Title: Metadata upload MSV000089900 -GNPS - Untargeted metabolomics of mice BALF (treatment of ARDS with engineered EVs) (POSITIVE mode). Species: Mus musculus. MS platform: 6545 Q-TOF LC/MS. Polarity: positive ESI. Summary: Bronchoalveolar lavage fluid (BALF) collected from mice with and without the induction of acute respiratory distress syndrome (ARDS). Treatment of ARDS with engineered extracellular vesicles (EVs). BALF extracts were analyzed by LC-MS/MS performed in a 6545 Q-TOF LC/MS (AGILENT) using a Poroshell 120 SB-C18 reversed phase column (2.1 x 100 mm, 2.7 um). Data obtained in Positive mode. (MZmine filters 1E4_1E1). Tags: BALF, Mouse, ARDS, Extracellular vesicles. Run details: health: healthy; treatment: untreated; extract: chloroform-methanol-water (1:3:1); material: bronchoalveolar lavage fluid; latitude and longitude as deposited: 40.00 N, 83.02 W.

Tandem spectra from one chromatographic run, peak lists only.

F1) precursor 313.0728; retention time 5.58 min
mz <- c(88.978, 91.052, 100.989, 136.076, 145.018, 154.999, 181.951, 189.044, 197.012, 233.071, 239.863, 243.050, 243.879, 259.083, 270.996, 274.894, 277.096, 278.097)
i <- c(0.03, 0.02, 0.03, 0.03, 0.16, 0.03, 0.01, 0.21, 0.02, 0.49, 0.01, 0.02, 0.02, 0.03, 0.01, 0.02, 1.00, 0.02)

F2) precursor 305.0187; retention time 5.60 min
mz <- c(84.995, 124.992, 127.008, 150.971, 153.022, 155.003, 156.888, 168.978, 169.019, 179.001, 197.012, 198.990, 199.005, 250.898, 254.933, 262.131, 273.091, 287.129)
i <- c(0.04, 0.04, 0.06, 0.18, 0.05, 0.10, 0.03, 0.03, 0.30, 0.03, 1.00, 0.04, 0.03, 0.04, 0.03, 0.03, 0.05, 0.63)

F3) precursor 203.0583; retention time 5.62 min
mz <- c(56.964, 84.959, 111.008, 113.044, 116.931, 122.967, 125.974, 128.987, 134.943, 136.984, 138.963, 139.002, 143.015, 146.956, 152.981, 166.996, 170.953, 170.990)
i <- c(0.19, 0.54, 0.08, 0.09, 0.19, 0.30, 0.11, 0.10, 0.27, 0.21, 0.12, 0.61, 0.10, 0.14, 1.00, 0.28, 0.10, 0.18)

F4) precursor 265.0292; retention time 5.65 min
mz <- c(84.962, 91.009, 98.974, 103.007, 120.957, 131.006, 136.933, 160.939, 164.105, 168.851, 176.978, 178.968, 196.854, 201.013, 202.900, 204.889, 205.012, 208.863)
i <- c(0.69, 0.43, 1.00, 0.29, 0.30, 0.44, 0.31, 0.42, 0.63, 0.95, 0.48, 0.48, 0.33, 0.94, 0.55, 0.33, 1.00, 0.79)

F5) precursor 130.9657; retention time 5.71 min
mz <- c(84.960, 85.009, 92.990, 98.952, 102.971, 102.998, 114.955, 130.965)
i <- c(1.00, 0.01, 0.04, 0.01, 0.02, 0.05, 0.05, 0.41)

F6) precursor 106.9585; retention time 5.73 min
mz <- c(56.963, 59.007, 65.036, 70.983, 74.931, 75.003, 75.046, 77.018, 78.985, 88.954, 88.992, 89.019)
i <- c(0.02, 0.65, 0.10, 0.03, 1.00, 0.54, 0.01, 0.10, 0.06, 0.38, 0.01, 0.21)

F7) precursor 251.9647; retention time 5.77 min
mz <- c(65.965, 81.960, 84.960, 145.994, 155.901, 160.004, 161.969, 173.954, 176.866, 187.977, 205.934, 205.958, 206.056, 206.205, 206.230, 212.072, 230.051, 244.888)
i <- c(0.07, 0.03, 0.41, 0.07, 0.05, 0.03, 0.21, 0.08, 0.02, 0.09, 0.06, 1.00, 0.02, 0.02, 0.02, 0.06, 0.02, 0.03)

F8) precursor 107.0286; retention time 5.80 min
mz <- c(50.000, 56.963, 59.007, 59.038, 60.984, 74.930, 75.003, 75.051, 77.015, 78.982, 79.053, 83.005, 83.023, 88.951, 89.021, 89.070)
i <- c(0.03, 0.14, 0.79, 0.02, 0.13, 1.00, 0.60, 0.02, 0.16, 0.09, 0.10, 0.09, 0.02, 0.19, 0.40, 0.01)

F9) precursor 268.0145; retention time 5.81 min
mz <- c(84.959, 85.025, 107.925, 126.018, 136.060, 138.055, 142.092, 152.055, 177.861, 189.980, 190.944, 205.018, 207.990, 223.943, 231.974, 235.985, 248.874, 250.100)
i <- c(0.12, 0.05, 0.12, 0.12, 0.06, 0.06, 0.11, 0.10, 0.09, 1.00, 0.09, 0.07, 0.06, 0.09, 0.04, 0.27, 0.08, 0.06)

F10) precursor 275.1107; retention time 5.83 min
mz <- c(178.879, 199.082, 210.832, 210.978, 214.919, 220.887, 242.794, 242.927, 242.948, 243.002, 243.095, 243.904, 243.928, 256.897, 256.942, 256.979, 257.061, 275.110)
i <- c(0.06, 0.06, 0.06, 0.04, 0.05, 0.04, 0.04, 0.09, 0.06, 0.22, 0.05, 0.10, 0.07, 0.09, 0.05, 0.03, 0.03, 1.00)

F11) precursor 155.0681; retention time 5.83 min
mz <- c(55.055, 56.964, 75.002, 77.000, 84.958, 88.988, 90.904, 92.992, 95.008, 95.085, 109.044, 113.019, 114.986, 118.920, 123.005, 124.965, 127.939, 136.931)
i <- c(0.19, 0.10, 0.18, 0.12, 0.08, 0.07, 0.15, 0.07, 1.00, 0.12, 0.15, 0.14, 0.07, 0.11, 0.12, 0.18, 0.07, 0.08)

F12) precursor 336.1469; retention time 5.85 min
mz <- c(84.080, 102.092, 136.931, 139.126, 160.988, 173.202, 176.164, 198.147, 198.196, 198.223, 198.901, 199.145, 206.045, 240.908, 258.885, 318.126, 319.207, 336.147)
i <- c(0.02, 0.02, 0.02, 0.01, 0.32, 0.01, 0.03, 0.50, 0.01, 0.01, 0.01, 0.01, 0.03, 0.01, 0.02, 0.01, 0.01, 1.00)

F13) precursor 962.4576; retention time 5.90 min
mz <- c(206.046, 336.147, 649.303, 649.423, 650.301, 665.264, 787.283, 837.169, 890.173, 962.461)
i <- c(0.01, 0.47, 1.00, 0.01, 0.04, 0.01, 0.01, 0.01, 0.01, 0.26)

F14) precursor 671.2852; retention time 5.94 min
mz <- c(177.168, 184.059, 282.063, 314.165, 336.148, 337.146, 338.122, 346.020, 373.062, 374.070, 396.165, 490.101, 496.114, 521.179, 541.181, 651.278, 652.279, 665.259)
i <- c(0.03, 0.04, 0.02, 0.32, 0.16, 0.04, 0.08, 0.02, 0.04, 0.02, 0.02, 0.03, 0.04, 0.08, 0.04, 1.00, 0.05, 0.02)

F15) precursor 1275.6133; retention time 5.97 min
mz <- c(145.885, 336.147, 352.121, 649.299, 650.306, 653.286, 787.289, 787.733, 804.372, 859.117, 962.457, 963.313, 963.434, 963.691, 990.686, 1097.198, 1100.439, 1139.714)
i <- c(0.02, 0.15, 0.03, 0.83, 0.03, 0.02, 0.08, 0.03, 0.02, 0.04, 1.00, 0.02, 0.02, 0.02, 0.02, 0.05, 0.05, 0.05)

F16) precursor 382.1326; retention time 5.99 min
mz <- c(57.068, 75.042, 84.082, 169.049, 173.047, 222.009, 274.054, 277.060, 281.975, 293.037, 307.052, 314.165, 315.166, 336.092, 336.135, 352.111, 353.110, 382.134)
i <- c(0.07, 0.06, 0.10, 0.14, 0.09, 0.20, 0.07, 0.14, 0.07, 0.08, 0.11, 1.00, 0.10, 0.07, 0.58, 0.47, 0.14, 0.08)

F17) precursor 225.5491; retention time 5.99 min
mz <- c(57.068, 75.045, 84.081, 84.959, 102.089, 112.006, 118.919, 136.931, 137.947, 154.906, 166.054, 176.958, 178.961, 184.061, 192.941, 210.045, 218.172, 219.177)
i <- c(0.07, 0.04, 0.05, 0.10, 0.22, 0.07, 0.19, 1.00, 0.05, 0.08, 0.09, 0.10, 0.05, 0.24, 0.09, 0.07, 0.10, 0.04)

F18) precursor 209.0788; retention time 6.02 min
mz <- c(56.963, 57.068, 84.080, 84.960, 111.003, 113.992, 145.904, 149.026, 156.954, 156.969, 158.976, 160.978, 176.163, 176.953, 180.923, 191.045, 204.002, 209.079)
i <- c(0.31, 0.37, 0.94, 0.16, 0.17, 0.05, 0.34, 0.16, 0.30, 0.14, 0.29, 0.21, 0.12, 1.00, 0.24, 0.04, 0.24, 0.94)

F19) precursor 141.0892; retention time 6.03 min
mz <- c(64.932, 67.053, 71.070, 76.929, 76.996, 77.040, 79.012, 79.022, 80.995, 95.010, 95.088, 107.010, 107.048, 108.926, 108.976, 108.999, 122.950)
i <- c(0.12, 0.40, 0.34, 1.00, 0.17, 0.76, 0.46, 0.10, 0.15, 0.57, 0.45, 0.45, 0.02, 0.36, 0.44, 0.06, 0.19)

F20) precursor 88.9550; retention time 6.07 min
mz <- c(56.965, 57.068, 60.987, 61.027, 62.982, 84.961, 88.953)
i <- c(0.66, 0.36, 1.00, 0.73, 0.75, 0.38, 0.98)

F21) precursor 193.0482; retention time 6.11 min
mz <- c(56.964, 57.071, 84.960, 96.995, 101.062, 102.950, 132.990, 139.002, 144.912, 144.941, 146.933, 146.977, 149.024, 157.081, 164.946, 164.964, 174.969, 176.954)
i <- c(0.16, 0.22, 1.00, 0.06, 0.07, 0.11, 0.10, 0.07, 0.14, 0.09, 0.16, 0.10, 0.09, 0.08, 0.15, 0.14, 0.13, 0.14)

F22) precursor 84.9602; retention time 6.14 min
mz <- c(56.966, 56.997, 57.031, 84.959)
i <- c(0.16, 0.01, 0.03, 1.00)

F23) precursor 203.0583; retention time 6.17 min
mz <- c(128.983, 134.943, 167.038, 170.919, 170.962, 170.989, 171.035, 184.960, 185.005, 185.076, 185.135, 200.055, 203.059)
i <- c(0.07, 0.06, 0.05, 0.16, 0.01, 0.26, 0.02, 0.05, 0.30, 0.01, 0.01, 0.01, 1.00)

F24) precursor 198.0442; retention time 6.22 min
mz <- c(58.066, 74.931, 84.960, 88.075, 122.977, 130.931, 140.140, 140.953, 152.040, 152.085, 152.930, 154.051, 165.974, 166.014, 178.969, 198.044)
i <- c(0.02, 0.04, 1.00, 0.05, 0.06, 0.03, 0.07, 0.08, 0.73, 0.02, 0.06, 0.11, 0.11, 0.06, 0.14, 0.43)

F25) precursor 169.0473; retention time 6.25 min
mz <- c(58.960, 76.927, 84.081, 88.954, 88.997, 90.949, 95.083, 104.926, 108.969, 118.920, 119.006, 119.128, 123.068, 126.029, 136.932, 141.053, 151.006, 152.042)
i <- c(0.05, 0.06, 0.05, 0.09, 0.04, 0.06, 0.12, 0.08, 0.12, 0.56, 0.15, 0.02, 0.11, 0.04, 1.00, 0.06, 0.04, 0.01)

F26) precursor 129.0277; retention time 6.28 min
mz <- c(56.942, 68.980, 84.960, 85.023, 97.005, 100.933, 101.061, 101.100, 110.152, 111.044, 118.965, 129.031)
i <- c(0.03, 0.04, 0.11, 0.02, 0.18, 0.13, 0.18, 0.01, 0.01, 0.07, 0.02, 1.00)

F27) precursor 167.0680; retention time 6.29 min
mz <- c(55.052, 58.944, 81.967, 84.958, 88.952, 90.971, 95.007, 104.951, 105.009, 106.976, 120.954, 135.024, 136.984, 138.961, 139.059, 148.962, 149.002, 149.019)
i <- c(0.17, 0.36, 0.25, 0.70, 0.17, 0.16, 0.35, 0.68, 0.41, 0.45, 1.00, 0.23, 0.40, 0.19, 0.26, 0.40, 0.18, 0.25)

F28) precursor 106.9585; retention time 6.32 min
mz <- c(59.007, 59.043, 60.984, 68.981, 70.979, 74.930, 75.002, 75.034, 75.951, 76.927, 77.004, 77.019, 77.052, 88.952, 89.017, 97.958)
i <- c(0.63, 0.01, 0.02, 0.07, 0.17, 1.00, 0.84, 0.01, 0.03, 0.05, 0.09, 0.32, 0.02, 0.25, 0.14, 0.09)

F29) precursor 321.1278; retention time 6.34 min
mz <- c(82.982, 176.036, 189.043, 202.084, 203.060, 215.062, 218.923, 233.069, 254.111, 259.088, 270.908, 277.096, 282.879, 284.876, 289.127, 302.892, 303.141, 321.126)
i <- c(0.11, 0.10, 0.41, 0.10, 0.09, 0.08, 0.10, 0.91, 0.12, 0.18, 0.14, 1.00, 0.08, 0.14, 0.16, 0.11, 0.39, 0.64)

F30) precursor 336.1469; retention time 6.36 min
mz <- c(83.082, 141.089, 160.987, 188.038, 198.148, 200.960, 206.047, 241.882, 255.895, 256.881, 265.825, 268.914, 275.084, 282.884, 299.895, 300.227, 304.144, 336.146)
i <- c(0.08, 0.04, 0.32, 0.09, 0.50, 0.05, 0.10, 0.04, 0.05, 0.04, 0.04, 0.05, 0.04, 0.04, 0.04, 0.05, 0.22, 1.00)
